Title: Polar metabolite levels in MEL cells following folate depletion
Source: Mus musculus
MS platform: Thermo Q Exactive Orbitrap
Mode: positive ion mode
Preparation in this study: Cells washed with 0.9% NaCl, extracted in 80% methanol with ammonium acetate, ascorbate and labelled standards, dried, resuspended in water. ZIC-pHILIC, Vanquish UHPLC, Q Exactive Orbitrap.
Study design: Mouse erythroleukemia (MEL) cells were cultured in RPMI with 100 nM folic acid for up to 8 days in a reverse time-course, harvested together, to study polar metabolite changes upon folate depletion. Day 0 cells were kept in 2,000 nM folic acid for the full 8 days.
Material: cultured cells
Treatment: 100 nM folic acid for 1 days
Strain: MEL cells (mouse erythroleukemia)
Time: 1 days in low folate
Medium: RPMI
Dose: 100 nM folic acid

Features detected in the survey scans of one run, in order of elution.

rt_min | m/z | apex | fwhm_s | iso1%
9.35 | 385.171 | 2.6e5 | 16 | 6
9.35 | 151.048 | 2.4e5 | 11 | -
9.35 | 389.177 | 2.4e5 | 15 | -
9.35 | 103.955 | 2.0e5 | 16 | -
9.35 | 439.551 | 1.9e5 | 11 | 56
9.35 | 124.087 | 1.8e5 | 20 | -
9.35 | 297.039 | 1.6e5 | 15 | -
9.35 | 537.087 | 1.3e5 | 7 | -
9.35 | 314.054 | 1.3e5 | 7 | -
9.35 | 300.201 | 1.2e5 | 11 | -
9.35 | 477.162 | 1.2e5 | 7 | -
9.35 | 336.140 | 1.1e5 | 9 | -
9.35 | 457.157 | 9.8e4 | 7 | -
9.35 | 366.065 | 8.8e4 | 9 | -
9.35 | 348.575 | 8.4e4 | 9 | -
9.35 | 482.405 | 8.3e4 | 18 | -
9.35 | 315.127 | 7.5e4 | 11 | -
9.35 | 379.069 | 7.1e4 | 7 | -
9.39 | 507.126 | 4.3e5 | 10 | 12
9.39 | 848.133 | 3.8e5 | 11 | -
9.39 | 112.039 | 3.0e5 | 11 | -
9.39 | 296.043 | 2.3e5 | 12 | -
9.39 | 376.042 | 1.9e5 | 7 | -
9.39 | 420.318 | 1.7e5 | 32 | -
9.39 | 536.165 | 1.7e5 | 7 | -
9.39 | 330.996 | 1.6e5 | 15 | -
9.39 | 393.290 | 1.5e5 | 11 | -
9.39 | 393.082 | 1.4e5 | 18 | -
9.39 | 352.058 | 1.3e5 | 7 | -
9.39 | 395.081 | 1.3e5 | 9 | -
9.39 | 479.033 | 1.2e5 | 5 | -
9.39 | 256.175 | 1.2e5 | 7 | -
9.39 | 451.158 | 1.2e5 | 7 | -
9.39 | 390.096 | 1.0e5 | 9 | -
9.39 | 526.430 | 1.0e5 | 7 | -
9.39 | 389.166 | 9.6e4 | 11 | -
9.39 | 400.016 | 9.5e4 | 14 | -
9.39 | 456.166 | 9.4e4 | 7 | -
9.39 | 335.093 | 8.1e4 | 7 | -
9.42 | 147.067 | 7.2e5 | 20 | -
9.42 | 85.028 | 6.1e5 | 29 | -
9.42 | 147.017 | 5.8e5 | 16 | -
9.42 | 171.076 | 5.4e5 | 18 | -
9.42 | 130.056 | 5.4e5 | 18 | -
9.42 | 147.097 | 4.0e5 | 9 | -
9.42 | 527.567 | 3.6e5 | 9 | 42
9.42 | 126.022 | 3.5e5 | 16 | -
9.42 | 351.055 | 3.1e5 | 11 | -
9.42 | 440.132 | 2.5e5 | 15 | -
9.42 | 365.105 | 2.4e5 | 12 | -
9.42 | 75.031 | 2.3e5 | 11 | -
9.42 | 130.000 | 2.2e5 | 16 | -
9.42 | 318.025 | 2.1e5 | 10 | -
9.42 | 190.034 | 2.0e5 | 11 | -
9.42 | 85.052 | 1.8e5 | 9 | -
9.42 | 422.102 | 1.7e5 | 7 | -
9.42 | 389.011 | 1.7e5 | 14 | -
9.42 | 396.113 | 1.2e5 | 7 | -
9.42 | 424.571 | 1.2e5 | 7 | -
9.42 | 333.086 | 1.1e5 | 7 | -
9.42 | 399.034 | 1.0e5 | 11 | -
9.42 | 506.130 | 9.7e4 | 11 | -
9.42 | 450.993 | 8.9e4 | 5 | -
9.42 | 396.094 | 8.0e4 | 11 | -
9.42 | 313.070 | 7.7e4 | 5 | -
9.44 | 436.061 | 1.0e5 | 9 | -
9.46 | 399.012 | 7.0e5 | 17 | -
9.46 | 384.042 | 5.2e5 | 18 | -
9.46 | 323.144 | 4.6e5 | 12 | 16
9.46 | 177.031 | 3.9e5 | 14 | -
9.46 | 191.066 | 3.3e5 | 34 | -
9.46 | 495.101 | 3.3e5 | 8 | 7
9.46 | 697.144 | 2.8e5 | 32 | -
9.46 | 284.079 | 1.7e5 | 7 | -
9.46 | 344.065 | 1.6e5 | 9 | -
9.46 | 272.112 | 1.5e5 | 7 | -
9.46 | 398.016 | 1.3e5 | 16 | -
9.46 | 531.560 | 1.0e5 | 9 | -
9.46 | 423.110 | 1.0e5 | 11 | -
9.46 | 330.009 | 8.1e4 | 9 | -
9.46 | 527.080 | 7.5e4 | 5 | -
9.46 | 326.096 | 7.3e4 | 5 | -
9.46 | 277.102 | 7.0e4 | 7 | -
9.48 | 377.029 | 4.0e5 | 21 | -
9.48 | 360.150 | 2.3e5 | 11 | -
9.50 | 133.055 | 7.4e5 | 9 | -
9.50 | 394.078 | 5.5e5 | 19 | -
9.50 | 483.109 | 4.8e5 | 10 | 19
9.50 | 133.068 | 3.9e5 | 11 | -
9.50 | 201.025 | 3.6e5 | 18 | -
9.50 | 255.058 | 2.9e5 | 9 | -
9.50 | 365.130 | 2.7e5 | 7 | -
9.50 | 344.053 | 1.9e5 | 12 | 41
9.50 | 405.143 | 1.4e5 | 9 | -
9.50 | 133.009 | 1.4e5 | 9 | -
9.50 | 258.072 | 1.3e5 | 5 | -
9.50 | 442.089 | 1.2e5 | 9 | 10
9.50 | 271.032 | 1.1e5 | 7 | -
9.50 | 347.039 | 9.8e4 | 9 | -
9.50 | 311.123 | 7.7e4 | 7 | -
9.50 | 283.059 | 6.5e4 | 7 | -
9.50 | 396.027 | 6.4e4 | 14 | -
9.52 | 304.113 | 1.8e5 | 11 | 7
9.54 | 233.076 | 6.5e5 | 14 | -
9.54 | 492.112 | 5.7e5 | 15 | -
9.54 | 231.097 | 2.8e5 | 14 | -
9.54 | 144.065 | 2.7e5 | 23 | -
9.54 | 361.171 | 2.1e5 | 11 | 33
9.54 | 317.078 | 1.9e5 | 9 | -
9.54 | 97.028 | 1.5e5 | 9 | -
9.54 | 365.012 | 1.4e5 | 7 | -
9.54 | 276.039 | 1.4e5 | 11 | -
9.54 | 461.016 | 1.2e5 | 7 | -
9.54 | 279.686 | 1.1e5 | 7 | -
9.54 | 396.988 | 8.9e4 | 5 | -
9.54 | 395.140 | 8.8e4 | 7 | -
9.54 | 368.549 | 7.1e4 | 9 | -
9.54 | 507.095 | 6.4e4 | 5 | -
9.54 | 409.183 | 6.1e4 | 7 | -
9.56 | 545.091 | 9.0e4 | 9 | -
9.56 | 395.010 | 5.7e4 | 9 | -
9.57 | 133.065 | 5.7e5 | 11 | -
9.57 | 190.071 | 5.7e5 | 11 | -
9.57 | 237.006 | 4.5e5 | 18 | -
9.57 | 373.037 | 4.0e5 | 17 | -
9.57 | 263.087 | 3.4e5 | 10 | -
9.57 | 430.064 | 3.3e5 | 6 | -
9.57 | 266.087 | 2.9e5 | 10 | -
9.57 | 133.020 | 2.7e5 | 9 | -
9.57 | 335.102 | 2.3e5 | 10 | -
9.57 | 553.061 | 2.2e5 | 20 | -
9.57 | 412.138 | 2.1e5 | 11 | -
9.57 | 380.088 | 1.9e5 | 14 | -
9.57 | 91.058 | 1.8e5 | 11 | -
9.57 | 333.175 | 1.6e5 | 14 | -
9.57 | 285.069 | 1.6e5 | 8 | -
9.57 | 216.993 | 1.6e5 | 9 | -
9.57 | 292.972 | 1.4e5 | 16 | -
9.57 | 450.104 | 1.3e5 | 11 | -
9.57 | 456.208 | 1.0e5 | 7 | -
9.57 | 453.030 | 7.7e4 | 11 | -
9.57 | 419.188 | 7.2e4 | 9 | -
9.57 | 468.548 | 7.0e4 | 7 | -
9.57 | 282.063 | 6.9e4 | 5 | -
9.57 | 456.061 | 6.9e4 | 7 | -
9.57 | 479.034 | 6.6e4 | 5 | -
9.59 | 364.056 | 3.7e5 | 11 | 19
9.59 | 375.539 | 1.5e5 | 9 | -
9.59 | 395.027 | 9.1e4 | 11 | -
9.59 | 297.107 | 8.3e4 | 9 | -
9.61 | 551.073 | 7.6e5 | 20 | 29
9.61 | 376.037 | 7.3e5 | 10 | 31
9.61 | 111.008 | 7.0e5 | 18 | -
9.61 | 222.097 | 4.4e5 | 18 | -
9.61 | 743.085 | 3.4e5 | 14 | -
9.61 | 115.039 | 2.9e5 | 14 | -
9.61 | 272.043 | 2.4e5 | 19 | -
9.61 | 374.041 | 2.2e5 | 6 | -
9.61 | 290.079 | 1.7e5 | 16 | -
9.61 | 378.032 | 1.5e5 | 5 | -
9.61 | 184.181 | 1.5e5 | 9 | -
9.61 | 118.079 | 1.1e5 | 9 | -
9.61 | 402.028 | 1.1e5 | 5 | -
9.61 | 339.344 | 1.1e5 | 14 | -
9.61 | 426.046 | 1.1e5 | 9 | -
9.61 | 413.038 | 8.3e4 | 11 | -
9.61 | 267.097 | 7.2e4 | 5 | -
9.63 | 377.038 | 1.7e5 | 8 | -
9.63 | 393.023 | 1.2e5 | 11 | -
9.65 | 76.020 | 5.6e5 | 14 | -
9.65 | 84.043 | 5.6e5 | 9 | -
9.65 | 76.039 | 4.9e5 | 7 | -
9.65 | 435.019 | 3.8e5 | 18 | -
9.65 | 245.058 | 3.5e5 | 9 | -
9.65 | 482.107 | 3.1e5 | 14 | -
9.65 | 326.108 | 2.7e5 | 12 | -
9.65 | 411.033 | 2.5e5 | 5 | -
9.65 | 288.091 | 2.4e5 | 9 | -
9.65 | 363.061 | 1.8e5 | 25 | -
9.65 | 406.114 | 1.6e5 | 23 | -
9.65 | 370.003 | 1.2e5 | 9 | -
9.65 | 523.071 | 1.0e5 | 18 | -
9.67 | 291.064 | 3.9e5 | 10 | -
9.69 | 77.022 | 5.3e5 | 14 | -
9.69 | 180.086 | 4.7e5 | 11 | -
9.69 | 312.090 | 2.8e5 | 7 | -
9.69 | 391.193 | 2.0e5 | 7 | -
9.69 | 416.067 | 1.9e5 | 9 | -
9.73 | 308.239 | 5.4e5 | 10 | -
9.73 | 522.069 | 5.2e5 | 8 | -
9.73 | 308.270 | 4.1e5 | 5 | -
9.73 | 308.135 | 2.4e5 | 9 | -
9.73 | 546.203 | 1.9e5 | 16 | -
9.73 | 433.204 | 1.8e5 | 7 | -
9.73 | 491.112 | 1.8e5 | 11 | -
9.73 | 519.178 | 1.4e5 | 11 | -
9.74 | 508.110 | 4.9e5 | 15 | -
9.74 | 420.071 | 9.4e4 | 16 | -
9.76 | 256.012 | 4.7e5 | 8 | -
9.76 | 250.093 | 3.2e5 | 12 | -
9.76 | 297.038 | 2.5e5 | 7 | -
9.76 | 345.077 | 1.8e5 | 5 | -
9.76 | 421.111 | 1.6e5 | 9 | -
9.76 | 363.187 | 1.5e5 | 5 | -
9.78 | 523.146 | 3.1e5 | 9 | -
9.78 | 529.108 | 1.2e5 | 7 | -
9.78 | 367.095 | 1.0e5 | 23 | -
9.78 | 356.588 | 6.6e4 | 11 | -
9.80 | 265.111 | 7.2e5 | 10 | -
9.80 | 368.090 | 6.9e5 | 20 | 7
9.80 | 382.086 | 3.6e5 | 8 | -
9.80 | 398.052 | 2.8e5 | 7 | -
9.80 | 300.644 | 2.5e5 | 7 | -
9.80 | 509.113 | 2.3e5 | 7 | -
9.80 | 538.071 | 2.3e5 | 7 | -
9.80 | 309.128 | 2.2e5 | 7 | -
9.80 | 522.093 | 1.9e5 | 7 | -
9.80 | 507.113 | 1.8e5 | 9 | -
9.82 | 362.039 | 5.6e5 | 17 | -
9.84 | 148.048 | 4.5e5 | 11 | -
9.84 | 516.126 | 4.3e5 | 11 | -
9.84 | 493.091 | 2.2e5 | 9 | -
9.86 | 276.573 | 6.0e4 | 11 | -
9.86 | 480.654 | 5.7e4 | 9 | -
9.88 | 259.113 | 4.1e5 | 9 | -
9.88 | 353.119 | 3.0e5 | 7 | -
9.88 | 294.579 | 2.8e5 | 7 | -
9.88 | 297.042 | 2.2e5 | 14 | -
9.89 | 395.160 | 4.1e5 | 20 | 9
9.89 | 500.148 | 7.4e4 | 11 | -
9.89 | 405.095 | 7.3e4 | 14 | -
9.89 | 509.092 | 7.2e4 | 14 | -
9.91 | 227.034 | 6.6e5 | 11 | -
9.91 | 333.060 | 6.6e5 | 10 | 7
9.91 | 148.120 | 6.4e5 | 16 | -
9.91 | 263.049 | 5.0e5 | 15 | -
9.91 | 131.034 | 4.6e5 | 16 | -
9.91 | 480.113 | 2.9e5 | 9 | 11
9.91 | 378.123 | 2.2e5 | 7 | -
9.91 | 545.105 | 2.2e5 | 11 | -
9.91 | 386.112 | 1.9e5 | 11 | -
9.91 | 263.002 | 1.8e5 | 17 | -
9.91 | 459.114 | 1.8e5 | 7 | -
9.91 | 346.062 | 1.8e5 | 7 | -
9.91 | 502.137 | 1.7e5 | 7 | -
9.93 | 317.082 | 1.7e5 | 14 | 11
9.93 | 379.097 | 5.9e4 | 11 | -
9.95 | 446.068 | 7.1e5 | 19 | -
9.95 | 369.073 | 3.8e5 | 14 | -
9.95 | 297.588 | 3.2e5 | 11 | -
9.95 | 353.096 | 1.4e5 | 16 | -
9.99 | 560.078 | 6.5e5 | 14 | -
9.99 | 345.105 | 5.8e5 | 10 | 4
9.99 | 285.119 | 2.5e5 | 11 | -
9.99 | 445.071 | 2.0e5 | 16 | -
9.99 | 420.331 | 1.8e5 | 13 | -
9.99 | 279.686 | 1.2e5 | 16 | -
10.01 | 336.140 | 5.4e5 | 12 | -
10.01 | 405.197 | 1.8e5 | 14 | 9
10.01 | 535.121 | 7.3e4 | 20 | -
10.03 | 104.071 | 7.6e5 | 64 | -
10.03 | 146.165 | 7.1e5 | 39 | -
10.03 | 116.071 | 5.0e5 | 43 | -
10.03 | 351.040 | 4.9e5 | 11 | 6
10.03 | 199.021 | 4.6e5 | 16 | -
10.03 | 194.066 | 3.8e5 | 16 | -
10.03 | 162.076 | 2.8e5 | 11 | -
10.03 | 132.065 | 2.7e5 | 37 | -
10.03 | 178.043 | 2.2e5 | 11 | -
10.03 | 245.233 | 2.2e5 | 16 | -
10.03 | 814.236 | 2.2e5 | 9 | -
10.03 | 309.129 | 1.8e5 | 11 | -
10.03 | 358.122 | 1.6e5 | 10 | -
10.03 | 404.069 | 1.4e5 | 7 | -
10.03 | 366.023 | 1.2e5 | 9 | -
10.03 | 374.096 | 1.0e5 | 7 | -
10.03 | 286.068 | 9.8e4 | 9 | -
10.03 | 336.310 | 9.6e4 | 7 | -
10.03 | 390.072 | 9.6e4 | 7 | -
10.03 | 490.176 | 9.1e4 | 14 | -
10.03 | 256.175 | 8.9e4 | 16 | -
10.03 | 394.077 | 8.2e4 | 7 | -
10.03 | 272.113 | 8.1e4 | 9 | -
10.03 | 318.166 | 8.0e4 | 5 | -
10.03 | 444.333 | 6.9e4 | 7 | -
10.03 | 324.044 | 6.7e4 | 7 | -
10.03 | 488.358 | 6.4e4 | 7 | -
10.05 | 274.068 | 3.2e5 | 11 | -
10.05 | 281.062 | 2.1e5 | 8 | -
10.06 | 184.141 | 7.7e5 | 11 | -
10.06 | 298.039 | 6.7e5 | 28 | 10
10.06 | 165.088 | 6.3e5 | 53 | -
10.06 | 360.149 | 5.4e5 | 15 | 16
10.06 | 190.107 | 4.3e5 | 204 | -
10.06 | 280.102 | 3.7e5 | 13 | 17
10.06 | 378.150 | 3.6e5 | 14 | 14
10.06 | 346.046 | 3.5e5 | 14 | -
10.06 | 89.107 | 3.0e5 | 18 | -
10.06 | 74.024 | 2.9e5 | 7 | -
10.06 | 302.063 | 2.7e5 | 15 | 20
10.06 | 611.100 | 2.6e5 | 21 | -
10.06 | 284.053 | 2.5e5 | 17 | -
10.06 | 114.091 | 2.4e5 | 62 | -
10.06 | 219.097 | 1.9e5 | 9 | -
10.06 | 214.180 | 1.9e5 | 232 | -
10.06 | 284.032 | 1.7e5 | 16 | -
10.06 | 297.041 | 1.5e5 | 8 | -
10.06 | 406.114 | 1.5e5 | 6 | -
10.06 | 348.023 | 1.1e5 | 9 | -
10.06 | 337.143 | 1.0e5 | 10 | -
10.06 | 290.098 | 9.7e4 | 7 | -
10.06 | 263.087 | 9.4e4 | 7 | -
10.06 | 286.112 | 9.3e4 | 7 | -
10.06 | 392.021 | 8.6e4 | 7 | -
10.06 | 319.044 | 8.2e4 | 9 | -
10.06 | 252.144 | 8.1e4 | 57 | -
10.06 | 362.172 | 7.9e4 | 5 | -
10.06 | 381.079 | 7.8e4 | 9 | -
10.06 | 266.115 | 7.6e4 | 9 | -
10.06 | 452.003 | 7.4e4 | 5 | -
10.06 | 332.077 | 7.2e4 | 5 | -
10.06 | 417.174 | 7.1e4 | 11 | -
10.06 | 537.165 | 6.7e4 | 7 | -
10.06 | 418.204 | 6.7e4 | 7 | -
10.06 | 386.191 | 6.7e4 | 7 | -
10.06 | 305.145 | 6.6e4 | 11 | -
10.06 | 326.070 | 6.5e4 | 23 | -
10.06 | 295.153 | 6.5e4 | 7 | -
10.06 | 347.119 | 6.2e4 | 5 | -
10.06 | 441.138 | 6.0e4 | 11 | -
10.06 | 452.393 | 5.9e4 | 9 | -
10.06 | 285.199 | 5.8e4 | 5 | -
10.08 | 524.054 | 7.6e4 | 5 | -
10.10 | 450.018 | 6.2e5 | 10 | 8
10.10 | 340.027 | 4.8e5 | 31 | -
10.10 | 256.012 | 3.4e5 | 17 | -
10.10 | 399.250 | 3.1e5 | 149 | -
10.10 | 292.141 | 2.8e5 | 7 | 36
10.10 | 491.032 | 2.2e5 | 5 | -
10.10 | 148.079 | 2.0e5 | 14 | -
10.10 | 173.021 | 1.9e5 | 9 | -
10.10 | 271.103 | 1.9e5 | 14 | -
10.10 | 365.105 | 1.8e5 | 10 | -
10.10 | 433.331 | 1.8e5 | 27 | 33
10.10 | 129.018 | 1.7e5 | 9 | -
10.10 | 303.129 | 1.7e5 | 21 | -
10.10 | 184.045 | 1.6e5 | 9 | -
10.10 | 313.143 | 1.6e5 | 9 | -
10.10 | 252.108 | 1.4e5 | 13 | -
10.10 | 239.148 | 1.4e5 | 328 | -
10.10 | 291.130 | 1.2e5 | 11 | -
10.10 | 336.326 | 1.0e5 | 7 | -
10.10 | 287.106 | 9.6e4 | 14 | -
10.10 | 341.027 | 7.3e4 | 7 | -
10.10 | 376.016 | 6.6e4 | 11 | -
10.10 | 255.016 | 6.6e4 | 7 | -
10.10 | 316.211 | 6.3e4 | 7 | -
10.10 | 262.139 | 6.0e4 | 7 | -
10.10 | 278.087 | 5.9e4 | 7 | -
10.12 | 544.118 | 8.8e4 | 13 | -
10.12 | 468.016 | 6.4e4 | 16 | -
10.14 | 450.005 | 1.4e5 | 10 | 15
10.14 | 120.065 | 1.1e5 | 30 | -
10.14 | 519.178 | 8.9e4 | 14 | -
10.14 | 394.352 | 6.3e4 | 7 | -
10.14 | 506.013 | 5.7e4 | 11 | -
10.16 | 286.103 | 5.0e5 | 22 | -
10.16 | 349.073 | 8.9e4 | 24 | -
10.16 | 473.188 | 8.2e4 | 11 | -
10.18 | 361.051 | 7.2e5 | 13 | 15
10.18 | 250.092 | 4.3e5 | 13 | 13
10.18 | 148.054 | 3.3e5 | 9 | -
10.18 | 249.063 | 2.8e5 | 16 | -
10.18 | 766.097 | 1.3e5 | 9 | -
10.18 | 393.290 | 1.3e5 | 31 | -
10.18 | 182.165 | 9.8e4 | 46 | -
10.18 | 331.002 | 9.5e4 | 55 | -
10.18 | 377.026 | 8.0e4 | 11 | -
10.18 | 378.071 | 6.2e4 | 7 | -
10.18 | 358.201 | 5.8e4 | 7 | -
10.22 | 479.130 | 3.5e5 | 11 | 16
10.22 | 428.179 | 2.7e5 | 14 | -
10.22 | 170.096 | 1.9e5 | 534 | -
10.22 | 221.003 | 1.8e5 | 23 | -
10.22 | 337.040 | 1.7e5 | 11 | -
10.22 | 677.131 | 1.5e5 | 9 | -
10.22 | 209.077 | 1.3e5 | 48 | -
10.22 | 273.119 | 1.3e5 | 11 | -
10.22 | 256.094 | 1.2e5 | 25 | -
10.22 | 417.047 | 1.1e5 | 9 | -
10.22 | 172.072 | 1.0e5 | 14 | -
10.22 | 180.087 | 1.0e5 | 44 | -
10.22 | 332.085 | 8.7e4 | 7 | -
10.22 | 416.177 | 7.2e4 | 7 | -
10.22 | 300.084 | 7.2e4 | 9 | -
10.22 | 340.054 | 7.1e4 | 7 | -
10.22 | 305.145 | 6.6e4 | 7 | -
10.22 | 344.227 | 6.2e4 | 9 | -
10.22 | 122.071 | 5.6e4 | 11 | -
10.24 | 310.113 | 2.9e5 | 30 | -
